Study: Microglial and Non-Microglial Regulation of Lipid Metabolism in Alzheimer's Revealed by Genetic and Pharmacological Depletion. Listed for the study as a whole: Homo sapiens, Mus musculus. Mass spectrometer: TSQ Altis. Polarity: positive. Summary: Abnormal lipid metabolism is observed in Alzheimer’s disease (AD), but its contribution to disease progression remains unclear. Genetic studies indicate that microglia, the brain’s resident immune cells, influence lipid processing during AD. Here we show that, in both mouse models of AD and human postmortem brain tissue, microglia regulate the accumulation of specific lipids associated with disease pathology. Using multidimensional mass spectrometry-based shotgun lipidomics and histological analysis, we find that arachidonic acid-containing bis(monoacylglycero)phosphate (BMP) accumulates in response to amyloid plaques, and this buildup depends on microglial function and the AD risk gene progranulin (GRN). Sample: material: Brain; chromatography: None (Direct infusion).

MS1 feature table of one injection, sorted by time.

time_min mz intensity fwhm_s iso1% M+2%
0.30 511.7 3.1e5 6 - -
0.30 973.1 2.7e5 5 94 -
0.31 921.0 2.2e5 8 - -
0.32 926.4 3.8e5 27 - -
0.32 690.2 3.6e5 22 - -
0.32 512.2 3.2e5 6 - -
0.32 970.5 3.1e5 9 - -
0.32 960.1 2.4e5 4 - -
0.33 596.7 3.8e5 8 - -
0.33 565.6 3.5e5 6 - -
0.33 944.8 3.1e5 4 - -
0.33 660.0 3.1e5 13 - -
0.33 959.7 2.5e5 6 - -
0.34 514.9 3.6e5 6 - -
0.34 643.0 3.6e5 4 - -
0.34 704.9 3.5e5 5 - -
0.34 638.8 3.4e5 2 - -
0.34 595.8 3.4e5 10 - -
0.35 907.1 3.7e5 7 - -
0.35 621.6 3.3e5 9 - -
0.35 970.1 3.1e5 14 - -
0.35 566.5 2.9e5 5 - -
0.35 677.0 2.1e5 4 - -
0.36 663.7 3.7e5 5 - -
0.36 540.4 2.9e5 21 - -
0.36 704.1 2.9e5 9 - -
0.36 998.9 2.8e5 4 - -
0.37 561.8 3.7e5 6 - -
0.37 628.7 3.3e5 7 - -
0.37 948.9 3.2e5 6 - -
0.37 511.7 3.0e5 7 - -
0.38 719.5 3.7e5 30 - -
0.38 938.0 3.6e5 10 - -
0.38 533.9 3.4e5 12 - -
0.38 983.5 3.4e5 9 97 -
0.38 626.2 3.3e5 17 - -
0.38 918.8 3.3e5 4 - -
0.38 582.4 2.9e5 14 - -
0.38 918.0 2.8e5 7 - -
0.38 668.7 2.1e5 4 - -
0.38 584.9 3.8e5 12 - -
0.38 966.1 3.7e5 4 62 -
0.38 671.3 3.6e5 27 - -
0.38 596.2 3.4e5 8 - -
0.38 531.0 3.3e5 10 - -
0.38 581.1 3.2e5 18 - -
0.38 964.0 2.9e5 5 - -
0.38 996.0 2.9e5 6 - -
0.39 622.9 3.5e5 10 - -
0.39 718.0 3.4e5 3 - -
0.39 957.5 3.3e5 8 - -
0.39 991.0 3.2e5 7 - -
0.39 916.1 3.1e5 13 - -
0.39 986.6 2.7e5 4 - -
0.40 656.8 3.8e5 4 - -
0.40 672.1 3.2e5 9 - -
0.40 923.8 2.8e5 5 - -
0.41 921.7 3.5e5 4 - -
0.41 625.7 3.3e5 24 - -
0.41 522.7 3.3e5 4 - -
0.41 935.0 2.5e5 5 - -
0.41 513.9 2.3e5 4 - -
0.42 569.9 3.1e5 3 - -
0.43 655.0 3.8e5 10 - -
0.43 879.9 3.5e5 4 - -
0.43 593.9 3.4e5 3 - -
0.43 566.8 3.4e5 2 - -
0.43 636.4 3.3e5 5 - -
0.43 943.9 2.7e5 7 - -
0.43 917.4 3.6e5 13 - -
0.43 611.7 3.5e5 8 - -
0.43 620.4 3.4e5 41 - -
0.44 926.0 3.7e5 5 - -
0.44 578.3 3.6e5 9 - -
0.44 597.6 3.6e5 14 - -
0.44 957.1 3.0e5 10 - -
0.44 566.4 2.8e5 5 - -
0.44 913.9 2.4e5 5 - -
0.45 630.3 3.8e5 12 - -
0.45 544.6 3.7e5 10 - -
0.45 941.4 3.6e5 7 - -
0.45 712.9 3.3e5 6 - -
0.45 543.7 3.2e5 7 - -
0.45 542.0 3.2e5 18 - -
0.45 989.9 3.1e5 6 - -
0.45 512.0 2.7e5 3 - -
0.46 526.5 3.2e5 7 - -
0.46 997.0 3.1e5 5 - -
0.46 668.5 3.0e5 18 - -
0.46 559.8 2.4e5 4 - -
0.47 622.0 2.8e5 14 - -
0.47 946.9 2.8e5 5 - -
0.47 670.9 2.7e5 9 - -
0.48 905.1 3.4e5 6 - -
0.48 995.1 3.1e5 3 - -
0.48 958.0 3.0e5 7 - -
0.48 917.8 2.9e5 7 - -
0.48 873.2 2.5e5 3 - -
0.48 873.9 2.2e5 3 - -
0.48 582.0 1.9e5 5 - -
0.49 683.8 3.1e5 6 - -
0.49 639.0 2.9e5 8 - -
0.49 959.7 3.7e5 3 - -
0.49 753.2 3.7e5 10 - -
0.49 946.2 3.6e5 3 - -
0.49 928.7 3.5e5 4 - -
0.49 650.8 3.3e5 9 - -
0.49 948.1 3.2e5 7 - -
0.49 647.5 2.9e5 4 - -
0.50 662.7 3.5e5 8 - -
0.50 709.9 2.6e5 7 - -
0.50 868.9 2.3e5 4 - -
0.51 578.8 3.6e5 20 - -
0.51 996.7 3.5e5 4 - -
0.51 966.5 3.4e5 11 - -
0.51 999.4 3.3e5 29 - -
0.51 664.2 3.2e5 5 - -
0.51 689.0 3.0e5 7 - -
0.51 985.4 2.8e5 21 - -
0.51 595.8 2.5e5 6 - -
0.52 927.1 2.7e5 4 - -
0.52 632.0 2.6e5 5 - -
0.52 627.9 2.6e5 8 - -
0.52 880.7 2.5e5 5 - -
0.53 933.8 3.6e5 8 - -
0.53 950.7 3.6e5 12 - -
0.53 858.9 3.5e5 16 - -
0.53 514.2 3.3e5 5 - -
0.53 710.7 3.0e5 12 - -
0.53 633.9 3.0e5 5 - -
0.54 896.1 3.2e5 9 - -
0.54 987.0 2.1e5 5 - -
0.54 729.6 3.2e5 7 - -
0.54 719.2 3.2e5 5 - -
0.54 699.8 2.9e5 3 - -
0.55 515.7 3.3e5 16 - -
0.55 612.7 3.0e5 8 - -
0.55 667.8 2.9e5 17 - -
0.56 704.9 3.8e5 4 - -
0.56 640.0 3.8e5 8 - -
0.56 649.5 3.7e5 15 - -
0.56 695.8 3.7e5 4 - -
0.56 851.0 3.7e5 6 - -
0.56 920.5 3.6e5 5 - -
0.56 636.7 3.6e5 13 - -
0.56 801.9 3.4e5 5 - -
0.56 527.4 3.3e5 4 - -
0.56 635.8 2.7e5 5 - -
0.57 557.0 3.7e5 6 - -
0.57 951.2 3.5e5 10 - -
0.57 594.9 3.5e5 32 - -
0.57 935.6 3.3e5 9 - -
0.57 894.9 3.0e5 4 - -
0.57 528.5 3.0e5 8 - -
0.57 985.9 2.8e5 9 - -
0.58 932.1 3.3e5 11 - -
0.58 598.7 3.3e5 3 - -
0.58 983.0 3.1e5 4 - -
0.58 726.8 2.8e5 6 - -
0.58 527.9 2.8e5 6 - -
0.58 874.9 2.7e5 4 - -
0.59 975.4 3.7e5 27 - -
0.59 733.0 3.7e5 3 - -
0.59 864.9 3.5e5 4 - -
0.59 970.6 3.5e5 17 - -
0.59 608.3 3.3e5 3 - -
0.59 947.7 3.1e5 16 - -
0.59 713.7 3.0e5 6 - -
0.59 531.8 2.9e5 5 - -
0.59 929.0 2.9e5 3 - -
0.59 857.9 2.9e5 9 - -
0.59 645.8 2.8e5 8 - -
0.59 581.5 2.5e5 4 - -
0.59 584.0 3.6e5 8 - -
0.59 949.8 3.4e5 9 - -
0.59 545.8 3.3e5 5 - -
0.59 540.9 3.1e5 6 - -
0.60 926.4 3.5e5 4 - -
0.60 967.1 3.0e5 5 - -
0.60 604.1 3.0e5 9 - -
0.60 976.1 2.9e5 8 - -
0.61 508.4 3.3e5 3 - -
0.61 626.8 3.1e5 11 - -
0.61 939.2 3.1e5 11 - -
0.62 720.7 3.7e5 4 - -
0.62 958.4 3.7e5 10 - -
0.62 949.4 3.4e5 4 - -
0.62 522.3 3.4e5 7 - -
0.62 599.9 3.3e5 6 - -
0.62 563.7 3.3e5 5 - -
0.62 966.2 3.0e5 7 - -
0.62 902.9 2.5e5 4 - -
0.63 724.8 3.6e5 3 - -
0.63 713.3 3.5e5 27 - -
0.63 586.7 3.4e5 4 - -
0.63 978.9 3.3e5 10 72 -
0.63 582.2 2.6e5 9 - -
0.64 920.8 3.5e5 5 84 -
0.64 935.3 2.9e5 7 - -
0.64 579.6 3.8e5 4 - -
0.64 710.4 3.4e5 12 - -
0.64 870.7 3.3e5 4 - -
0.64 516.8 3.2e5 4 - -
0.64 745.0 3.1e5 4 - -
0.65 992.0 3.7e5 5 - -
0.65 593.8 3.5e5 11 - -
0.65 964.1 2.9e5 5 - -
0.65 949.0 2.7e5 3 - -
0.66 994.1 3.7e5 17 - -
0.66 890.8 3.6e5 7 - -
0.66 661.9 3.3e5 10 - -
0.66 873.6 3.0e5 3 - -
0.66 635.8 3.0e5 6 - -
0.67 576.2 3.5e5 6 - -
0.67 954.0 3.0e5 8 - -
0.67 640.3 3.0e5 20 - -
0.67 971.1 2.9e5 6 - -
0.67 826.8 2.5e5 3 - -
0.68 617.0 3.8e5 9 - -
0.68 840.9 3.7e5 2 - -
0.68 891.9 3.5e5 3 - -
0.68 667.7 2.0e5 4 - -
0.69 984.3 3.8e5 24 - -
0.69 927.6 3.6e5 10 - -
0.69 526.4 3.5e5 12 - -
0.69 651.0 3.2e5 5 - -
0.69 923.9 3.1e5 12 - -
0.69 921.4 2.8e5 9 - -
0.69 676.9 2.7e5 7 - -
0.69 622.8 2.7e5 8 - -
0.69 965.8 2.6e5 11 - -
0.69 940.4 3.7e5 7 - -
0.69 963.6 3.7e5 9 - -
0.69 719.0 3.5e5 9 - -
0.69 970.6 3.3e5 3 - -
0.69 518.6 3.2e5 6 - -
0.70 932.5 3.8e5 12 - -
0.70 578.3 3.7e5 15 - -
0.70 981.4 3.6e5 43 - -
0.70 720.8 3.3e5 15 - -
0.70 857.8 3.0e5 5 - -
0.70 863.8 2.7e5 5 - -
0.71 664.5 3.7e5 13 - -
0.71 928.1 3.7e5 12 - -
0.71 672.6 3.6e5 17 - -
0.71 998.9 3.4e5 20 - -
0.71 990.6 2.8e5 7 - -
0.72 534.9 3.8e5 8 - -
0.72 951.5 3.5e5 12 - -
0.72 592.0 3.5e5 3 - -
0.72 829.4 3.5e5 7 - -
0.72 615.8 3.4e5 8 - -
0.72 606.4 3.3e5 15 - -
0.72 742.9 3.3e5 7 - -
0.72 533.8 3.0e5 5 - -
0.73 517.3 3.7e5 16 - -
0.73 904.7 3.5e5 6 - -
0.74 943.4 3.8e5 7 - -
0.74 871.9 3.7e5 7 - -
0.74 705.4 3.7e5 265 - -
0.74 926.2 3.5e5 11 - -
0.74 622.0 3.3e5 11 - -
0.74 707.6 3.0e5 6 - -
0.74 663.0 2.7e5 3 - -
0.74 975.5 3.8e5 284 - -
0.74 714.1 3.6e5 15 - -
0.74 586.9 3.6e5 4 - -
0.74 970.1 3.5e5 6 - -
0.74 933.9 3.4e5 4 - -
0.74 639.2 3.2e5 9 - -
0.74 622.5 3.1e5 16 - -
0.74 944.9 3.0e5 3 - -
0.74 984.8 2.8e5 4 - -
0.74 528.1 2.7e5 5 - -
0.75 608.6 3.7e5 8 - -
0.75 650.2 3.6e5 14 - -
0.75 953.4 3.6e5 21 - -
0.75 541.3 3.5e5 23 - -
0.75 927.2 3.5e5 6 - -
0.75 545.5 3.2e5 7 - -
0.75 933.0 3.1e5 9 - -
0.75 610.4 3.0e5 15 - -
0.75 710.8 2.9e5 7 - -
0.75 712.8 2.6e5 12 - -
0.76 579.5 3.8e5 46 - -
0.76 514.9 3.5e5 12 - -
0.76 507.6 3.0e5 6 - -
0.76 626.4 2.8e5 9 - -
0.76 666.3 2.7e5 10 - -
0.77 961.8 3.6e5 14 - -
0.77 609.3 3.4e5 18 - -
0.77 726.5 3.3e5 4 - -
0.77 648.0 3.3e5 14 - -
0.77 949.7 2.8e5 4 - -
0.77 540.8 2.3e5 6 - -
0.78 582.7 3.5e5 5 - -
0.78 980.7 3.4e5 15 - -
0.78 969.4 3.3e5 18 - -
0.78 544.2 3.2e5 23 - -
0.78 945.9 3.1e5 5 - -
0.78 746.0 2.6e5 3 - -
0.79 502.3 3.8e5 17 - -
0.79 662.4 3.5e5 19 - -
0.79 993.5 3.5e5 258 - -
0.79 973.9 3.3e5 13 - -
0.79 512.1 3.3e5 12 - -
0.79 946.7 3.2e5 3 - -
0.79 597.8 3.1e5 3 - -
0.79 645.8 2.6e5 5 - -
0.79 918.5 3.7e5 28 - -
0.79 566.3 3.3e5 16 - -
0.79 618.9 3.0e5 4 - -
0.79 618.2 2.9e5 4 - -
0.79 986.0 2.8e5 5 - -
0.79 580.8 2.5e5 21 - -
0.80 516.4 3.7e5 12 - -
0.80 933.3 3.4e5 11 - -
0.80 591.0 3.3e5 6 - -
0.80 989.9 2.9e5 7 - -
0.80 887.0 2.9e5 9 - -
0.80 574.1 2.7e5 3 - -
0.80 683.9 2.6e5 4 - -
0.80 972.9 2.2e5 5 - -
0.81 727.5 3.7e5 258 - -
0.81 749.9 3.6e5 7 - -
0.81 690.8 3.2e5 11 - -
0.81 976.1 3.1e5 3 - -
0.81 920.9 3.1e5 4 - -
0.82 892.0 3.6e5 5 - -
0.82 923.4 3.5e5 10 - -
0.82 921.7 3.4e5 5 - -
0.82 922.5 3.3e5 10 - -
0.82 542.8 2.9e5 3 - -
0.82 962.8 2.7e5 3 - -
0.82 667.8 2.5e5 5 - -
0.83 883.1 3.7e5 6 - -
0.83 561.1 3.5e5 11 - -
0.83 916.8 3.0e5 258 - -
0.83 540.3 2.7e5 18 - -
0.83 703.9 2.3e5 3 - -
0.84 700.9 3.6e5 8 - -
0.84 936.2 3.6e5 12 - -
0.84 897.4 3.5e5 3 - -
0.84 611.6 3.5e5 255 - -
0.84 932.3 3.3e5 8 - -
0.84 989.0 3.0e5 7 - -
0.84 591.9 3.5e5 11 - -
0.84 580.4 3.2e5 13 - -
0.84 644.9 3.0e5 5 - -
0.84 915.0 2.9e5 9 - -
0.84 646.2 2.6e5 7 - -
0.84 919.7 2.5e5 5 - -
0.85 618.5 3.8e5 33 - -
0.85 603.9 3.4e5 11 - -
0.85 589.9 3.4e5 8 - -
0.85 684.3 3.4e5 5 - -
0.85 720.0 3.0e5 4 - -
0.85 925.7 2.8e5 12 - -
0.86 858.7 3.6e5 5 - -
0.86 617.7 3.4e5 7 - -
0.87 911.3 3.6e5 269 - -
0.87 904.7 3.6e5 9 - -
0.87 561.9 3.5e5 5 - -
0.87 954.1 3.4e5 9 - -
0.87 921.4 3.0e5 4 - -
0.87 987.7 3.0e5 7 - -
0.87 885.8 2.5e5 5 - -
0.87 984.9 1.8e5 3 - -
0.88 602.0 3.6e5 7 - -
0.88 527.4 3.5e5 19 - -
0.88 941.1 3.2e5 5 - -
0.88 664.0 3.1e5 253 - -
0.88 651.9 2.9e5 3 - -
0.88 678.0 2.5e5 4 - -
0.88 516.1 2.4e5 5 - -
0.89 515.4 3.6e5 20 - -
0.89 959.2 3.6e5 270 - -
0.89 935.1 3.5e5 11 - -
0.89 937.8 3.2e5 4 - -
0.89 521.7 2.5e5 5 - -
0.90 729.6 3.8e5 4 - -
0.90 955.7 3.3e5 5 - -
0.90 994.2 3.3e5 7 - -
0.90 928.1 2.7e5 5 - -
0.90 642.4 3.8e5 272 - -
0.90 831.7 3.7e5 9 - -
0.90 581.5 3.7e5 4 - -
0.90 637.5 3.7e5 261 - -
0.90 542.7 3.6e5 7 - -
0.90 968.3 3.5e5 6 - -
0.90 544.9 3.5e5 7 - -
0.90 564.1 3.4e5 11 - -
0.90 948.2 3.3e5 8 - -
0.90 959.7 3.1e5 7 - -
0.90 966.8 3.0e5 4 - -
0.90 957.8 2.7e5 6 - -
0.91 950.2 3.5e5 252 - -
0.91 786.0 3.2e5 4 - -
0.91 516.4 3.1e5 7 - -
0.91 623.0 3.0e5 5 - -
